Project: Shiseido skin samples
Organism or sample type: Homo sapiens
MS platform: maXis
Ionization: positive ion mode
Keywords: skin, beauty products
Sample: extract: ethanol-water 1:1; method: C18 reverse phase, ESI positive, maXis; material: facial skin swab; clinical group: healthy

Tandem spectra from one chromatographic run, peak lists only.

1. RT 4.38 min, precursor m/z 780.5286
780.534	100
103.074	27
351.196	8
295.194	8
464.188	7
292.831	7
86.095	7
147.102	6
177.108	6
568.109	6
509.173	6
131.069	6
180.078	6
228.078	6

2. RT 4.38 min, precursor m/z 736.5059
736.500	100
734.400	23
117.092	22
189.154	21
172.051	21
485.874	20
685.221	19
112.086	18
161.113	18
691.434	18
277.207	17
359.126	17
343.120	16
365.139	16

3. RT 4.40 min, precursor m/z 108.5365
98.513	100
99.531	48
96.006	40

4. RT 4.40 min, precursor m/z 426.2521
426.256	100
103.074	68
423.743	25
161.116	18
191.037	15
89.057	15
364.205	14
136.079	13
401.706	13
424.233	13
423.263	13
180.103	12
89.094	12
272.164	12

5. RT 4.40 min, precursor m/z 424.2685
117.091	100
103.075	94
147.102	77
267.176	39
202.115	33
177.112	31
133.085	29
140.096	29
231.142	28
387.861	27
307.149	26
180.099	26
167.099	23
415.667	23

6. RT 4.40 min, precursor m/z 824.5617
824.560	100
161.116	15
147.100	11
453.338	10
525.373	8
129.092	8
631.942	7
133.098	7
279.163	7
763.221	7
653.592	7
103.075	7
465.264	7
645.556	7

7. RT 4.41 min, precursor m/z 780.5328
780.535	100
369.115	23
103.075	20
227.183	19
190.049	18
492.655	17
581.028	17
413.790	17
87.079	16
722.533	16
560.354	16
446.232	16
567.312	15
392.259	15

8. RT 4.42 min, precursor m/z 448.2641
448.264	100
103.076	64
117.091	19
133.085	17
147.102	15
445.768	13
445.251	12
177.115	9
156.077	9
161.118	9
446.257	8
89.060	7
209.127	6
173.099	6

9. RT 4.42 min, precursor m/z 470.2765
470.280	100
103.076	19
147.103	17
467.780	12
297.191	7
468.266	7
117.091	5
215.124	5
223.159	5
422.232	5
133.094	4
89.059	4
148.112	4
377.224	4

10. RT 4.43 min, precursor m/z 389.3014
270.241	100
389.304	72
146.080	66
371.228	17
271.252	15
370.894	13
227.056	12
282.907	11
121.098	11
320.099	11
371.146	11
341.275	11
352.195	11
229.153	10

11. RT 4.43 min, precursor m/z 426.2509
426.250	100
103.076	48
147.105	47
117.093	24
387.227	23
423.727	23
125.097	22
330.913	22
231.135	21
209.005	19
323.181	19
191.129	18
111.073	18
333.192	18

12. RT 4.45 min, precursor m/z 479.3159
103.076	100
147.101	34
133.087	31
191.127	28
89.060	26
117.091	26
477.283	23
177.118	15
161.121	12
476.271	12
477.244	12
207.141	11
417.254	11
221.136	10

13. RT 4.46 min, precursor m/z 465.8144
103.075	100
117.092	41
147.104	41
297.196	16
133.084	16
205.144	16
367.229	14
209.141	13
104.076	12
446.860	12
268.161	12
332.893	11
355.231	10
102.072	10

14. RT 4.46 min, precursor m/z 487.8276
103.076	100
147.102	57
117.092	37
177.112	34
133.085	34
89.061	23
173.103	16
180.096	14
205.150	13
412.260	12
222.145	12
162.113	11
191.127	11
331.170	10

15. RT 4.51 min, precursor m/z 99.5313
88.524	100
78.996	42

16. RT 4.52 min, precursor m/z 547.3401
103.075	100
117.089	49
147.102	40
177.112	26
133.091	23
161.119	20
297.197	20
545.290	17
253.157	16
175.130	16
545.338	15
267.195	15
526.986	14
191.127	13

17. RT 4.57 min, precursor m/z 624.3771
624.381	100
622.026	68
103.074	34
621.884	22
622.374	19
133.085	12
195.121	11
302.268	11
147.100	10
117.094	9
177.108	7
543.331	7
182.102	7
621.356	7

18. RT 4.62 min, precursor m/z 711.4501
711.450	100
709.937	8
147.107	6
133.087	5
709.395	4
577.501	3
514.836	3
365.279	3
435.232	3
301.157	3
554.958	3
177.116	3
617.781	3
378.988	3

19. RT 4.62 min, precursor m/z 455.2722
455.272	100
103.076	24
452.769	18
147.101	13
117.090	10
452.258	10
209.130	9
133.086	7
333.192	7
453.293	6
240.234	6
161.109	6
453.263	5
249.161	5

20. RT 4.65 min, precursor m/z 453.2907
117.094	100
147.101	78
103.076	71
133.086	52
161.114	34
85.066	20
451.243	19
177.113	19
191.134	19
388.239	18
231.133	18
172.105	17
253.155	16
213.141	16

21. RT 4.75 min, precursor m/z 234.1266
234.123	100
232.128	68
168.174	44
211.060	37
205.109	36
223.117	34
170.977	31
228.995	29
224.110	28
178.964	27
212.973	27
208.134	14
206.924	12
227.183	8

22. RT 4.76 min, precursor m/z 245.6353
234.122	100
165.911	74
240.019	72
243.127	66
227.120	61
172.058	52
99.080	48
160.951	44
209.039	43
192.040	40
224.022	31
212.976	25
233.822	20
197.215	19

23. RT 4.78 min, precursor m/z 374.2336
374.233	100
185.047	21
342.889	19
161.003	17
156.111	12
268.150	12
331.167	12
257.128	11
341.875	11
149.095	10
203.062	9
372.141	9
354.879	9
320.871	8

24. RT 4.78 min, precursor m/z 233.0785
233.079	100
116.020	28
170.073	22
206.924	20
203.003	19
216.109	18
228.970	17
163.006	16
201.098	15
97.987	13
215.255	12
223.832	8
158.094	8
226.098	5

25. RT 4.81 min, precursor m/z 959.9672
959.968	100
957.982	18
231.052	17
727.132	17
191.110	16
296.252	15
582.452	15
571.142	15
464.128	14
500.905	14
734.753	13
747.685	12
398.850	11
630.361	11

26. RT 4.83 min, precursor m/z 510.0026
498.491	100
506.805	84
507.499	73
507.309	44
89.058	40
507.812	23
103.075	21
177.116	21
397.442	18
191.126	17
378.833	15
507.268	14
461.254	14
211.065	13

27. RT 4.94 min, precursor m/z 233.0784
233.082	100
174.067	25
204.110	22
149.054	16
150.933	15
210.057	11
178.074	8

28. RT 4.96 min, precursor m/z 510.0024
507.497	100
498.498	74
507.998	35
507.299	35
506.961	31
225.126	30
239.181	27
385.694	26
177.115	24
287.166	24
143.109	23
505.192	22
239.146	22
89.058	20

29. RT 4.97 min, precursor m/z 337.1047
335.218	100
335.294	80
207.052	55
299.903	52
271.051	51
289.898	49
335.258	47
285.150	45
303.181	44
292.965	44
137.050	43
191.152	43
241.073	39
326.900	35

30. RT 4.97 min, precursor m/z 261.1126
261.110	100
254.123	12
181.120	11
249.126	9
193.040	8
163.073	8
251.122	8
231.051	6
238.965	4

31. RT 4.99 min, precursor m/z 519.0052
507.498	100
516.508	73
517.327	65
498.496	55
117.092	52
442.482	36
507.993	34
229.925	32
480.482	29
488.969	25
147.100	25
260.165	25
320.919	25
467.312	24

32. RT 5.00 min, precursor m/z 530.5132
133.083	100
173.116	78
155.103	75
528.325	73
498.501	72
517.037	59
295.187	59
291.079	56
267.186	52
527.294	51
155.021	49
321.133	49
449.935	47
359.249	46

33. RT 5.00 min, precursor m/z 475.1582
147.100	100
472.286	78
428.691	71
380.883	59
263.199	57
429.773	56
315.989	56
354.120	56
199.122	56
209.100	53
243.145	51
107.070	47
338.390	47
379.885	46

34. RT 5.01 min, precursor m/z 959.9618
959.961	100
516.501	24
498.504	20
746.312	20
383.105	17
604.410	17
756.209	16
957.555	15
194.103	15
692.995	14
921.994	14
183.116	14
839.377	14
577.103	14

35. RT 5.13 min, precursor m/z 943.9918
944.000	100
373.314	11
254.243	9
347.192	7
320.161	5
409.194	5
649.794	5
630.370	5
173.134	4
764.929	4
803.432	4
725.872	4
160.068	4
375.236	4

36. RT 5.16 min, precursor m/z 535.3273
535.326	100
117.093	29
533.315	29
133.085	24
177.112	19
103.073	15
155.081	13
354.149	13
209.149	13
453.775	12
533.649	11
205.158	11
235.088	11
459.353	10

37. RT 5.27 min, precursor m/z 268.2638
268.265	100
242.911	38
262.059	27
245.008	22
249.005	21
175.119	19
251.085	18
251.206	17
248.940	16
115.959	12
84.960	10
241.051	7
177.038	5

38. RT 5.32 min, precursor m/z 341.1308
341.131	100
190.953	29
172.942	7
264.922	7
279.180	6
136.925	6
323.128	5
282.892	4
154.935	4
305.116	4
324.131	4
323.387	3
174.978	3
324.002	3

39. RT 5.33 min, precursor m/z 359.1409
341.130	100
359.140	93
190.954	24
208.965	11
323.119	9
154.932	9
342.133	8
172.942	8
324.125	5
343.132	5
305.106	4
315.193	4
326.859	4
124.075	4

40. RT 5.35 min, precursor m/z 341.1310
341.130	100
190.954	13
172.942	8
323.121	8
207.091	3
323.155	3
101.057	3
154.946	3
324.121	3
209.963	2
208.962	2
222.874	2
81.067	2
136.918	2

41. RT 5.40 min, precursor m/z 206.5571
105.033	100
197.010	26
160.992	17
179.003	15
195.050	14
202.013	7
106.040	6
204.057	6

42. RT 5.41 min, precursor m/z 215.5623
105.033	100
195.050	32
204.058	21
197.014	16
179.003	14
106.035	13
161.000	11
185.153	4

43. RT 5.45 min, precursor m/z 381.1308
381.132	100
341.125	13
377.148	13
379.251	11
190.951	9
361.155	8
362.175	7
215.058	7
265.127	7
151.122	6
364.141	6
97.102	6
209.150	6
305.112	6

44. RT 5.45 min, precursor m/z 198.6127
168.019	100
85.101	23
197.033	20
95.089	17
109.102	16
150.011	16
113.984	14
139.980	7

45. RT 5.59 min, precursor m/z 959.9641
959.972	100
830.160	19
547.249	18
560.789	18
539.230	18
471.144	18
162.079	17
608.743	17
378.143	17
706.029	17
878.059	16
743.362	16
833.202	15
411.114	14

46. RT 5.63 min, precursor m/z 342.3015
100.036	100
289.254	98
323.904	93
322.158	92
163.140	89
179.133	87
83.083	80
251.201	73
127.105	72
249.047	71
237.022	66
309.176	64
225.038	63
317.015	63

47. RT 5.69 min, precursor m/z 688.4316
688.427	100
685.430	14
685.950	13
461.276	7
686.443	7
281.175	6
133.092	5
361.216	5
551.340	5
686.479	5
686.170	4
267.931	4
545.518	4
147.101	4

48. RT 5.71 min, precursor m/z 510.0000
507.501	100
508.005	15
87.046	11
451.507	11
230.153	11
461.752	11
189.117	11
183.117	10
433.180	10
139.078	10
407.229	9
498.498	9
407.199	9
357.111	9

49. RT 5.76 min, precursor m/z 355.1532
355.152	100
282.168	4
115.075	4
142.938	4
254.164	4
144.937	4
108.088	4
336.182	4
271.126	4
275.198	3
345.080	3
213.077	3
238.121	3
303.156	2

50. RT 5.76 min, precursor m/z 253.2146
253.213	100
150.103	14
237.218	14
232.929	14
83.083	13
177.163	12
133.101	12
235.199	9
211.103	8
209.147	7

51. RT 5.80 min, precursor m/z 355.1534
355.154	100
142.938	11
335.194	7
243.141	7
99.047	6
272.890	5
107.086	5
308.905	5
158.014	5
353.219	5
339.121	4
263.076	3
332.303	3
321.173	2

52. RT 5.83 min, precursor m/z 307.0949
307.094	100
274.162	11
249.128	10
265.213	9
111.078	9
105.029	9
291.202	8
305.234	8
302.852	7
221.189	7
253.100	3
284.111	2
192.949	2
299.713	2

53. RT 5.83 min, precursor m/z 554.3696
117.090	100
103.086	52
133.085	46
337.227	34
161.116	33
297.188	33
219.156	32
177.113	32
343.218	30
99.079	30
265.100	25
298.886	24
253.170	23
151.080	23

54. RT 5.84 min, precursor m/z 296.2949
296.295	100
159.117	19
121.101	17
89.061	15
245.924	13
247.131	13
127.120	13
207.167	12
251.070	12
147.099	12
223.069	10
184.141	8
277.216	8
294.214	8

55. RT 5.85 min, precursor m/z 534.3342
534.341	100
103.074	20
531.325	19
531.357	13
531.830	13
194.120	12
227.923	11
175.134	10
277.179	10
337.106	10
117.094	9
191.127	9
415.286	9
297.297	9

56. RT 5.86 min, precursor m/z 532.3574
103.076	100
507.501	83
532.361	54
205.141	38
415.278	34
209.131	33
135.972	31
119.085	31
200.121	30
390.852	30
498.498	29
375.874	28
131.105	28
216.137	28

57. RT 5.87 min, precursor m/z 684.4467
147.100	100
117.090	90
161.114	54
581.349	52
103.074	52
651.894	49
133.084	43
623.384	35
121.090	35
191.127	30
379.184	29
241.055	28
81.075	27
462.801	27

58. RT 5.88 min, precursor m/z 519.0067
507.498	100
498.514	58
395.483	54
517.316	49
256.968	45
508.000	44
451.500	42
516.381	41
165.115	38
517.352	37
465.245	37
503.266	36
433.943	35
262.153	35

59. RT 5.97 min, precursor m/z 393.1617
377.195	100
297.242	89
331.212	86
287.184	75
349.220	67
298.236	60
312.162	46
391.193	39
145.038	36
277.171	36
210.047	35
313.217	34
332.658	34
113.131	33

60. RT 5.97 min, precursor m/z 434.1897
429.188	100
331.211	76
412.173	68
411.176	57
393.162	36
297.229	33
379.264	31
398.295	31
229.149	31
187.080	30
415.166	28
332.178	27
395.154	27
414.224	27

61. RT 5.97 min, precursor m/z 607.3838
607.383	100
605.390	35
604.900	14
89.062	11
604.332	9
205.141	9
209.117	9
193.146	8
165.106	8
249.141	8
117.089	8
396.277	8
451.772	8
205.082	7

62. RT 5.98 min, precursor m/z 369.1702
369.169	100
142.939	38
268.269	14
327.163	10
367.203	10
352.292	9
311.218	8
138.992	8
292.303	8
307.190	7
191.039	7
335.198	7
348.048	7
245.062	6

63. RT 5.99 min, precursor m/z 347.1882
267.229	100
268.234	15
311.190	12
338.899	9
328.048	8
277.155	7
220.059	6
169.202	6
329.191	6
339.202	6
171.069	5
163.072	5
226.213	5
345.194	4

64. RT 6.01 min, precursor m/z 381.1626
381.162	100
319.220	63
243.165	60
301.205	58
363.144	37
302.211	28
224.137	21
323.224	17
247.091	17
193.088	16
241.153	16
263.218	15
125.104	15
251.189	15

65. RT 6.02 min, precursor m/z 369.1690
369.172	100
142.939	60
367.181	22
353.194	15
227.052	12
331.132	12
274.119	11
351.125	10
167.003	10
353.228	10
95.090	9
160.952	9
85.102	9
165.163	8

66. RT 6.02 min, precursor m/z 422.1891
322.312	100
341.268	86
399.172	28
301.203	17
342.272	14
381.161	11
400.176	10
302.207	9
243.163	7
363.153	5
391.713	5
401.178	5
99.046	4
283.087	4

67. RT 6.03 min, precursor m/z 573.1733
573.173	100
117.092	43
133.086	27
365.132	15
553.308	15
99.080	14
101.072	13
243.157	13
451.170	13
131.113	13
145.120	13
147.098	12
219.163	12
571.344	12

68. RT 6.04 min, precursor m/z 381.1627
381.161	100
283.196	27
317.194	24
279.180	23
369.388	21
261.167	18
208.956	17
369.698	17
300.087	17
319.216	15
301.201	14
223.140	13
243.151	13
207.083	12

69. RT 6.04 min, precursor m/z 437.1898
437.188	100
375.243	56
376.245	23
331.215	22
341.265	16
287.190	16
421.218	14
261.170	14
357.245	11
269.178	9
225.153	9
243.166	9
305.206	8
223.142	8

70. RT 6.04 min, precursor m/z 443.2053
443.205	100
363.246	8
437.191	4
117.087	2
343.121	2
143.109	2
363.208	2
101.069	2
390.909	2
375.260	2
212.076	2
361.219	2
291.176	2
407.314	2

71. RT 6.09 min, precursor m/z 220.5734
215.023	100
105.033	68
209.066	25
198.013	24
163.077	20
217.035	19
160.992	17
197.031	15
210.086	13
164.990	12
197.009	11
106.036	9
216.029	9
203.019	8

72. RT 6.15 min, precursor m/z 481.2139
481.215	100
419.262	13
401.258	13
261.172	12
331.213	10
375.242	8
402.257	7
305.195	6
243.160	6
259.158	5
223.134	5
357.230	5
225.152	4
421.273	4

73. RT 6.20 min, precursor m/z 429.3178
429.321	100
427.239	8
233.072	8
427.492	6
183.101	5
358.102	5
325.675	4
269.916	4
333.137	4
288.165	4
427.307	4
181.125	4
227.059	4
387.169	4

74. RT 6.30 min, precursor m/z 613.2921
613.293	100
533.336	18
233.071	11
445.279	6
251.086	6
489.311	5
375.236	5
277.094	5
189.040	4
611.384	3
401.262	3
534.347	3
177.109	2
291.243	2

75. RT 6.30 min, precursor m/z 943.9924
943.996	100
653.411	11
473.336	10
133.083	10
575.288	9
319.104	9
115.074	9
627.193	8
886.354	8
889.591	8
787.395	8
594.649	7
640.349	7
407.358	7

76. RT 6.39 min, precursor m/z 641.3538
561.396	100
562.399	20
639.397	13
540.416	13
177.112	12
558.455	8
111.081	8
461.791	7
224.212	7
419.219	7
394.256	7
457.172	7
440.340	7
443.309	7

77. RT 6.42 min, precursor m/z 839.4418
839.439	100
719.486	18
720.497	7
738.515	6
739.529	5
835.451	4
739.495	3
837.354	3
318.175	3
93.063	3
836.367	3
737.514	2
748.349	2
285.112	2

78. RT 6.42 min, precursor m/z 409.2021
409.198	100
407.194	99
390.354	56
304.150	50
398.165	46
272.891	45
231.129	44
297.181	44
392.666	42
322.202	41
393.297	39
392.173	39
293.148	37
295.215	37

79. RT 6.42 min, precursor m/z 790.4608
693.476	100
694.481	38
695.483	12
709.423	6
665.415	5

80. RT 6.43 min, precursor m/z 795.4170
795.414	100
675.471	13
694.487	4
775.454	4
695.487	3
696.490	3
715.512	3
793.474	3
282.055	2
499.366	2
786.227	2
632.085	2
676.476	2
531.708	2

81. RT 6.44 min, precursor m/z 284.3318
284.330	100
81.073	5
171.140	5
265.248	5
267.233	4
111.115	4
99.079	4
257.171	4
97.066	4
271.936	4
85.064	3
247.241	3
95.083	3
184.023	3

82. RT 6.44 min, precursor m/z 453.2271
453.226	100
451.203	61
389.256	37
405.194	34
177.111	31
227.132	29
450.365	28
262.174	27
250.102	26
402.253	26
361.210	24
329.676	23
171.102	23
232.053	23

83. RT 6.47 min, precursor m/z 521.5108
519.331	100
498.493	93
507.497	68
508.002	42
519.368	28
293.217	28
519.498	28
519.275	26
519.830	24
513.656	21
89.064	18
143.109	18
285.110	18
169.200	17

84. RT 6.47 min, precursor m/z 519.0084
507.498	100
498.495	53
517.381	47
516.853	29
468.324	21
428.263	21
459.316	21
90.069	20
434.264	20
449.844	20
296.139	19
109.101	19
362.929	18
451.274	17

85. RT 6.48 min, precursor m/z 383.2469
227.238	100
99.117	53
237.122	41
303.276	34
113.130	30
109.101	26
85.099	26
170.197	24
205.033	21
268.947	20
215.054	20
317.089	20
117.093	20
213.977	18

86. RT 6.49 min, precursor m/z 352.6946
263.082	100
245.071	31
271.133	22
321.682	18
281.092	16
254.951	16
222.907	15
95.091	14
287.099	14
189.038	14
308.041	14
270.127	13
272.117	12
318.285	11

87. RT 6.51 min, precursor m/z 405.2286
325.272	100
326.272	19
327.273	7
387.179	7
328.702	6
159.115	6
305.036	6
379.317	5
228.242	5
229.057	5
267.162	5
232.934	5
333.080	4
279.158	4

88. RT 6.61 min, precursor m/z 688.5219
688.516	100
184.075	32
221.143	24
233.073	24
671.482	19
235.126	15
675.837	15
328.217	15
413.339	14
351.243	14
508.310	13
685.521	13
518.366	13
686.445	12

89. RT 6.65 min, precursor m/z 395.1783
315.221	100
395.180	93
377.324	75
271.198	40
287.193	34
289.202	34
269.178	32
95.065	29
377.160	28
333.247	25
223.153	20
251.167	17
196.123	17
295.195	16

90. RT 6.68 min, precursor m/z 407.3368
407.331	100
309.211	43
97.068	43
89.063	41
239.158	39
370.868	36
130.089	34
373.233	33
133.099	32
302.879	31
327.312	28
195.122	28
276.116	27
257.248	26

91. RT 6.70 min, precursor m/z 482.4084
465.381	100
482.402	40
265.200	28
423.290	25
466.379	25
465.309	25
259.158	23
157.085	23
225.106	23
372.185	22
466.337	22
197.150	21
239.082	20
464.272	19
